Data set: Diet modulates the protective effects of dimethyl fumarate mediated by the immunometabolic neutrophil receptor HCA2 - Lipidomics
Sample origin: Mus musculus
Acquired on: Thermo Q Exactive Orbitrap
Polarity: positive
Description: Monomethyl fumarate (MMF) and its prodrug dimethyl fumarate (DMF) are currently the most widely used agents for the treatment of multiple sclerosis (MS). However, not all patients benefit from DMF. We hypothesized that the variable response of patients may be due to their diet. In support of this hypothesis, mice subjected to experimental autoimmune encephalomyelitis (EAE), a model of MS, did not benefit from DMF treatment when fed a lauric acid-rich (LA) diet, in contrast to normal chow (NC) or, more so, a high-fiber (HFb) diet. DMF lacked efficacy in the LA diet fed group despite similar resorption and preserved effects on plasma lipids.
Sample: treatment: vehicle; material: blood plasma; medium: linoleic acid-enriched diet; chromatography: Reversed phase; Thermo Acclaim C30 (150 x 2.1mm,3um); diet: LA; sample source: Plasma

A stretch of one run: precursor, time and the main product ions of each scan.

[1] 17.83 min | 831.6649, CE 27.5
184.0740  100 | 185.0779  14 | 831.6656  5 | 91.9498  4 | 86.0967  3

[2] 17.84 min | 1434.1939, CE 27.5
741.6022  100 | 715.5871  38 | 541.4239  16 | 519.4426  12 | 461.3610  7 | 439.3781  6 | 493.4245  3 | 183.1748  3 | 741.7419  3 | 109.1018  2 | 487.3784  2 | 515.4080  2 | 411.3497  2

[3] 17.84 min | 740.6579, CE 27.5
109.1017  100 | 91.9493  95 | 95.0860  79 | 522.4524  75 | 183.1754  73 | 523.4562  72 | 541.4243  69 | 519.4432  63 | 91.9551  59 | 521.4528  53 | 83.0858  48 | 57.0704  48 | 441.3827  47 | 184.1790  46 | 67.0548  41 | 74.0968  36 | 81.0701  35 | 139.8296  33

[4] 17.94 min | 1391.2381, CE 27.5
672.6287  100 | 741.6028  64 | 541.4250  9 | 461.3611  5 | 519.4429  4 | 439.3798  4

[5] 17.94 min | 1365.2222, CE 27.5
672.6283  100 | 715.5877  25 | 1222.5135  3 | 706.6016  2 | 715.4701  2 | 533.0268  2 | 728.5450  2 | 505.2573  2 | 384.4294  2 | 163.9825  2 | 268.0371  2 | 217.7677  2

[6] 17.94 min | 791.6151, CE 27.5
791.6185  100 | 91.9522  42 | 591.4371  39 | 439.3789  35 | 461.3617  22 | 569.4543  19 | 353.2455  18 | 183.1756  15 | 184.0743  13 | 316.8458  11 | 384.7173  11 | 143.8375  10 | 95.0861  10 | 544.6752  10 | 133.9444  10

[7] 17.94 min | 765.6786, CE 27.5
91.9543  100 | 91.9483  92 | 178.0524  59 | 117.0140  59 | 455.9948  59 | 245.8083  58 | 542.3885  56 | 166.9264  50 | 70.9062  45

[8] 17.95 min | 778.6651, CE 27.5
91.9536  100 | 60.0812  67 | 60.0562  43 | 562.3746  30 | 529.5297  27 | 122.1265  26 | 472.0717  26 | 168.0221  25

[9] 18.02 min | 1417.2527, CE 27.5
672.6285  100 | 767.6195  81 | 567.4416  10 | 826.1421  8 | 893.3727  8 | 169.0624  7 | 389.3278  7 | 612.9640  7 | 767.5066  7 | 491.1271  7

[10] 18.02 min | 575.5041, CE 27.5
109.1017  100 | 91.9525  92 | 123.1163  74 | 575.5018  72 | 95.0861  72 | 189.9594  67 | 128.1049  66

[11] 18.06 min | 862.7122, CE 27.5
862.7150  100 | 91.9544  18 | 91.9486  16 | 801.8054  10 | 251.8819  9 | 247.2959  8 | 75.0113  8 | 140.1585  8 | 280.2877  8 | 217.1651  7 | 78.9280  7 | 88.9614  7

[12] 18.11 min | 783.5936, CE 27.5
184.0742  100 | 91.9536  36 | 627.9771  22 | 370.1709  19 | 252.1951  18 | 176.8289  18 | 70.9143  15

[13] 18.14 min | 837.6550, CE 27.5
837.6659  100 | 91.9497  64 | 91.9554  37 | 184.0735  25 | 654.6127  24 | 226.7967  19 | 736.0475  19

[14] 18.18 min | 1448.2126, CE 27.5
767.6212  100 | 741.6081  24 | 496.5388  21 | 406.0846  20 | 248.9453  18

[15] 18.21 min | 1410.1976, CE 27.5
729.6075  100 | 703.5890  36 | 933.3364  24 | 312.7487  24 | 319.1726  23 | 571.3251  22 | 330.1885  20 | 148.0558  16

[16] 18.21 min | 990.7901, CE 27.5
282.2803  100 | 91.9527  33 | 88.0952  8 | 97.9439  6

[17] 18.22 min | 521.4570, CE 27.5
91.9492  100 | 109.1017  94 | 93.0369  74 | 83.0860  71 | 326.3550  65 | 269.1727  63 | 201.1658  58 | 464.8103  57 | 462.1732  57 | 57.0705  56 | 134.0138  53 | 65.9946  53 | 103.0361  49 | 67.0545  47

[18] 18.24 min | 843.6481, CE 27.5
184.0740  100 | 843.6522  35 | 493.4247  12 | 91.9490  6 | 91.9538  6 | 515.4066  5 | 796.3625  5 | 708.1678  4 | 86.0966  4 | 140.9252  4 | 131.8832  4 | 115.0173  4 | 81.0264  3

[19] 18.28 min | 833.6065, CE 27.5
91.9496  100 | 184.0744  42 | 771.6219  38 | 520.6680  31 | 347.9720  30 | 627.1097  28 | 213.2633  28 | 112.0331  27

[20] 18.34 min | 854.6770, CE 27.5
60.0560  100 | 91.9501  55 | 184.0744  44 | 60.0813  40 | 91.9552  23 | 455.9902  22 | 528.6785  22 | 777.6262  22 | 410.2127  21 | 111.0767  20 | 182.9637  20 | 168.0643  20 | 146.0231  19 | 129.8961  19 | 386.7784  18 | 81.9206  16

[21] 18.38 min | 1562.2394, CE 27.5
817.6122  100 | 818.6137  97 | 767.6264  81 | 768.6232  79 | 387.5697  35 | 501.2403  34 | 379.0771  32 | 322.0546  32 | 245.0891  27 | 140.1371  24

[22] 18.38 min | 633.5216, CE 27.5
265.1786  100 | 633.5219  34 | 91.9492  17 | 265.2715  10 | 109.1403  9 | 131.9929  8 | 244.8893  8 | 52.0675  7

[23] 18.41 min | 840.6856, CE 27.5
91.9500  100 | 197.0815  45 | 152.0751  27 | 165.0895  26 | 250.7536  26 | 161.7988  25

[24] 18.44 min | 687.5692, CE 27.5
319.2249  100 | 687.5619  63 | 91.9486  12 | 91.9548  10 | 329.9385  6 | 167.9521  5 | 335.8714  5 | 289.1093  5 | 88.9806  4

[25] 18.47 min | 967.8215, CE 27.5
184.0739  100 | 86.0966  5 | 91.9492  5 | 282.2799  2

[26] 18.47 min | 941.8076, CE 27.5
184.0740  100 | 91.9504  15 | 282.2799  6 | 831.0175  4 | 157.9883  4 | 612.3008  4

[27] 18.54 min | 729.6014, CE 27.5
729.5955  100 | 91.9373  59 | 538.0669  58 | 288.0587  56 | 582.1102  55 | 181.0303  49 | 91.9527  48 | 67.0050  39

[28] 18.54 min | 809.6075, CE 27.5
91.9521  100 | 184.0729  39 | 794.9028  28 | 623.7737  27 | 125.0324  24 | 437.0937  24 | 501.1646  24 | 139.0903  23 | 408.1546  22

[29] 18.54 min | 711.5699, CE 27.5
711.5714  100 | 343.2249  62 | 91.9512  58 | 325.2152  49 | 354.9991  21 | 168.8996  20 | 126.1591  19

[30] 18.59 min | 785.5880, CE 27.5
717.6025  100 | 184.0742  24 | 467.4094  23 | 489.3928  20 | 90.9770  13 | 495.4411  9 | 517.4218  9 | 91.9517  8 | 57.0703  5 | 183.1767  4 | 95.0856  4 | 197.8949  4 | 111.1155  3

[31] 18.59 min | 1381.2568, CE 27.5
686.6418  100 | 717.6009  25 | 859.8769  14 | 403.3799  12 | 178.8711  12 | 503.9329  11 | 764.1090  11 | 221.0789  11 | 231.2615  10 | 297.9956  10 | 99.0858  10 | 259.2583  10 | 139.9163  10

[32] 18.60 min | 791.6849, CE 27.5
91.9497  100 | 247.0698  34 | 349.4189  29 | 95.0860  26 | 196.9328  26 | 135.8948  25 | 263.1428  25

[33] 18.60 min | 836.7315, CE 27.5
91.9535  100 | 184.0738  69 | 521.4564  47 | 253.2542  41 | 549.4838  33 | 645.7040  30 | 83.0857  25 | 104.1227  23

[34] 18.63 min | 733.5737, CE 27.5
91.9504  100 | 184.0750  43 | 538.6025  30 | 449.8589  28 | 115.9643  28 | 585.1974  25 | 109.8878  24

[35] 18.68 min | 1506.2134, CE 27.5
743.6182  100 | 717.6027  72 | 543.4367  10 | 439.3795  9 | 461.3606  8 | 489.3891  7 | 521.4543  7 | 495.4423  6 | 183.1754  5 | 730.5629  4 | 192.4374  4 | 223.6069  3

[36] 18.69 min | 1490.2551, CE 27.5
769.6337  100 | 743.6182  79 | 521.4598  17 | 543.4437  16 | 515.4064  12 | 1297.2153  11 | 1472.8823  10 | 1229.5098  10 | 759.2549  9 | 726.9083  9 | 283.3070  9

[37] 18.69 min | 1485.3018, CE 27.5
521.4581  100 | 493.4247  66 | 547.4747  54 | 439.3803  54 | 465.3943  37 | 1029.6196  19 | 1029.4099  17 | 1115.6075  17 | 1006.9757  17 | 548.2595  16 | 262.7093  16 | 366.8475  15 | 183.1756  15 | 273.8618  15

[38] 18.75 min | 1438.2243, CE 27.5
743.6183  100 | 717.6028  50 | 543.4402  14 | 461.3625  13 | 521.4582  12 | 439.3799  9 | 495.4414  8 | 517.4241  7 | 489.3899  5 | 183.1750  4 | 467.4076  4 | 109.1019  3 | 515.4071  2

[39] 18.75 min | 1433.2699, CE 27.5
521.4583  100 | 439.3796  92 | 495.4422  62 | 467.4113  34 | 183.1748  24 | 109.1015  16 | 493.4254  11 | 549.4915  7 | 211.2058  5 | 265.2537  5 | 123.1172  5 | 523.4736  4 | 465.3912  3 | 165.1645  2 | 257.2113  2 | 239.2372  2 | 411.3489  2 | 121.1017  2

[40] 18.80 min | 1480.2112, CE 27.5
717.6049  100 | 658.2123  22 | 372.9225  22 | 1126.9319  22 | 199.0789  18

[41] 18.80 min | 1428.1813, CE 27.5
1103.2446  100 | 516.0400  97 | 157.8520  86 | 129.6776  78

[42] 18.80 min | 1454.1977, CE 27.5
1264.5980  100 | 831.6614  95 | 173.1135  93 | 161.0397  78 | 268.0372  77 | 107.0076  70

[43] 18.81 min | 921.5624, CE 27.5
90.9770  100 | 158.9649  90 | 91.9498  48 | 910.9695  30 | 290.9826  29 | 423.0610  27 | 712.5690  26 | 94.0722  25 | 161.1617  25 | 226.9529  25 | 201.1144  25 | 389.8635  24 | 147.9700  24 | 853.0984  24 | 386.9091  24 | 70.9354  23 | 85.9749  22

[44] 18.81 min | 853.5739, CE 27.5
91.9520  100 | 516.7036  26 | 576.7332  24 | 739.3723  23 | 226.9525  23 | 299.2296  23 | 125.9387  20 | 66.9312  19

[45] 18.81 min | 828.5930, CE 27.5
91.9490  100 | 91.9552  44 | 80.9483  36 | 743.6147  34 | 425.2412  21 | 279.2489  20 | 99.8726  16

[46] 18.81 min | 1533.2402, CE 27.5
769.6363  100 | 661.1390  53 | 502.8932  50 | 228.1952  49 | 138.0504  47 | 139.2015  45 | 138.8888  45 | 192.3474  44 | 168.8707  42

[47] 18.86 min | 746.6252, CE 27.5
91.9519  100 | 746.6315  65 | 234.2121  14 | 313.8814  13 | 312.9431  12 | 160.2079  12 | 128.0113  11 | 75.9092  11

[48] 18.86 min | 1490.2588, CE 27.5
769.6340  100 | 770.6375  93 | 743.6175  44 | 744.6216  40 | 796.6512  30 | 795.6490  27 | 541.4268  16 | 489.3920  10 | 569.4543  9 | 543.4406  9 | 519.4445  7 | 467.4111  7 | 521.4553  7 | 570.4597  6 | 547.4726  6 | 542.4272  5 | 461.3623  5 | 109.1019  5

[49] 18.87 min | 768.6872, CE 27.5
95.0861  100 | 469.4170  95 | 91.9537  87 | 470.4175  86 | 569.4596  70 | 522.4482  64 | 67.0546  63 | 81.0702  63 | 521.4517  60 | 603.0648  55 | 541.4227  54 | 89.9620  53 | 246.0969  45

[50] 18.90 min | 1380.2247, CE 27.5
769.6346  100 | 770.6365  78 | 520.4396  25 | 575.5004  23 | 412.8712  21

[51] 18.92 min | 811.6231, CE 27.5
184.0737  100 | 91.9530  58 | 743.6169  21 | 583.9708  18 | 713.7815  17 | 726.5698  17 | 379.9397  17 | 263.1630  17 | 308.8094  16

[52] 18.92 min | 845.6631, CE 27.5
845.6622  100 | 91.9494  25 | 184.0736  14 | 541.4194  11 | 142.8627  10 | 723.7209  10 | 843.0447  9 | 95.0859  9 | 119.9055  9 | 78.8933  8 | 69.0702  8 | 84.1118  8

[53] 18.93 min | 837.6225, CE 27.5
91.9513  100 | 769.6266  68 | 184.0742  26 | 775.7335  25 | 226.8035  21 | 121.9717  20

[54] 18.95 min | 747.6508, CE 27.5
91.9530  100 | 95.0860  51 | 541.6948  38 | 460.6537  38 | 402.2677  37 | 702.7493  37 | 71.0859  31 | 57.0703  29

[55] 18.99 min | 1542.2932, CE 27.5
796.6460  100 | 795.6445  96 | 769.6257  55 | 519.4391  49 | 1475.7668  45 | 560.9836  43 | 1537.0406  41 | 476.0491  40 | 679.7582  39 | 789.8824  38 | 117.7580  38 | 110.9592  37 | 153.2013  34

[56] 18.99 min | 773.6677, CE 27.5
289.2502  100 | 499.9240  64 | 723.2429  60 | 70.0615  51

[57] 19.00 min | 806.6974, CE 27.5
184.0741  100 | 91.9500  85 | 594.7906  29 | 598.6395  28 | 342.1824  26 | 141.1038  26 | 185.7801  24

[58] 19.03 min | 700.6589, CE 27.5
700.6619  100 | 91.9521  18 | 649.0779  7 | 248.8443  6

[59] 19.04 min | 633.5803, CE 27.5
633.5784  100 | 91.9540  75 | 265.1786  41 | 91.9480  41 | 277.1716  29 | 397.9306  28 | 227.1889  27 | 258.0239  26

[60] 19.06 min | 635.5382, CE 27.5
91.9520  100 | 267.1946  45 | 451.0072  40 | 482.9662  34 | 211.0535  33 | 141.8671  32 | 52.0323  28

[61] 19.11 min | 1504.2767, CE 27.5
795.6473  100 | 796.6475  65 | 731.6124  53 | 1024.7573  52 | 820.1377  51 | 1034.2821  46 | 338.1053  46 | 167.2558  37 | 413.6464  35 | 104.3194  34 | 349.1024  33

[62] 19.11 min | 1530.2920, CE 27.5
822.6681  100 | 821.6576  98 | 795.6492  96 | 768.9908  51 | 292.0792  49 | 705.8880  47 | 779.7429  46 | 779.9046  45 | 886.5463  44 | 344.5253  42 | 155.1084  42 | 135.4646  42 | 348.7874  40

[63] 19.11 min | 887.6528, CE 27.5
91.9488  100 | 91.9551  67 | 184.0737  35 | 210.7683  34 | 247.2438  33 | 249.9575  32

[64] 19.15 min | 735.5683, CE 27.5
367.2254  100 | 735.5666  46 | 91.9494  14 | 379.9923  6 | 346.8543  6 | 342.9170  5 | 99.0197  5 | 115.1277  5

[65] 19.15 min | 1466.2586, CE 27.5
757.6354  100 | 731.6159  69 | 1127.5096  22 | 426.4168  20 | 807.9594  20 | 370.4038  18 | 475.4763  18 | 170.1699  17 | 326.7328  16 | 284.7465  16 | 155.0072  15

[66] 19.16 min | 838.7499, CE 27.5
91.9515  100 | 226.9523  39 | 577.5223  36 | 173.0477  26 | 95.0857  25 | 685.8814  25 | 259.0723  25 | 259.1009  23 | 234.9646  22 | 184.0723  21 | 67.8951  20

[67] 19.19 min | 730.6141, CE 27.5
91.9503  100 | 478.9110  31 | 685.5109  29 | 381.7163  26 | 226.7550  21

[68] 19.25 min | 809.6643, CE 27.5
809.6669  100 | 91.9541  48 | 91.9480  31 | 184.0740  29 | 507.4394  16 | 346.8613  16

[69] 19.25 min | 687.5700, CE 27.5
319.2254  100 | 687.5670  57 | 91.9526  51 | 91.9472  18 | 218.2740  13

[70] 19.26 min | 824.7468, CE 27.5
824.7369  100 | 91.9538  80 | 91.9475  37 | 651.7380  30 | 170.9801  27 | 590.3771  25 | 664.3363  24 | 250.7465  24 | 73.9932  20

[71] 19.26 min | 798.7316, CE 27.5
91.9515  100 | 798.7389  77 | 511.0836  39 | 355.7864  38 | 444.2458  37 | 445.7511  35 | 270.9712  34

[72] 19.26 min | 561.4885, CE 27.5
91.9522  100 | 556.2978  42 | 174.1629  38 | 457.4543  38 | 263.1875  36 | 69.0105  32

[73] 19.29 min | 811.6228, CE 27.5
184.0741  100 | 91.9493  72 | 694.2058  23 | 302.8039  21 | 583.6774  21 | 514.8244  21 | 114.0347  20 | 459.4021  19 | 56.9863  17 | 69.9103  17 | 89.0878  17

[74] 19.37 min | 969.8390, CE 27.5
184.0740  100 | 91.9510  12 | 86.0964  4 | 93.0703  4 | 669.3547  3 | 164.9550  3
